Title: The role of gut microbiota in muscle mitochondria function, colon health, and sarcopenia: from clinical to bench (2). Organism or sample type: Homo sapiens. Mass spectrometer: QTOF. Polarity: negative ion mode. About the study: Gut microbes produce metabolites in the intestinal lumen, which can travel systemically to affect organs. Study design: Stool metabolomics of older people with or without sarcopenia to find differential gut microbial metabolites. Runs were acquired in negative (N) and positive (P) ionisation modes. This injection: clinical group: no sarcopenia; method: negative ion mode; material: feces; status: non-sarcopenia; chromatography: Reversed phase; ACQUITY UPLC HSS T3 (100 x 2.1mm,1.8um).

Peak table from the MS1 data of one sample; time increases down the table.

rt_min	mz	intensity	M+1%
5.27	570.116	5.0e2	-
5.27	465.237	4.6e2	-
5.27	492.256	4.2e2	-
5.27	527.227	3.8e2	-
5.27	255.121	3.0e2	-
5.27	299.979	2.9e2	-
5.30	233.057	5.3e2	-
5.30	116.051	4.2e2	-
5.30	178.998	3.2e2	-
5.30	353.032	2.7e2	-
5.31	464.301	7.1e2	-
5.31	350.911	4.2e2	-
5.31	433.979	3.4e2	-
5.31	425.253	4.4e2	-
5.31	157.086	2.6e2	-
5.32	115.077	5.0e2	-
5.34	309.901	7.0e2	-
5.34	311.899	6.3e2	-
5.34	307.050	5.8e2	-
5.34	258.819	4.5e2	-
5.34	151.004	3.5e2	-
5.35	603.292	7.6e2	-
5.35	231.064	5.8e2	-
5.35	630.311	5.3e2	-
5.35	365.999	4.0e2	-
5.35	302.038	6.3e2	-
5.35	173.084	5.6e2	-
5.35	118.920	3.6e2	-
5.35	261.813	3.1e2	-
5.36	393.986	4.1e2	-
5.37	470.275	6.2e2	-
5.37	570.118	6.1e2	-
5.37	568.120	6.0e2	-
5.37	297.983	5.4e2	-
5.37	445.189	4.9e2	-
5.37	364.030	4.4e2	-
5.37	211.133	3.8e2	-
5.37	489.282	2.9e2	-
5.37	520.909	2.9e2	-
5.38	465.238	4.6e2	-
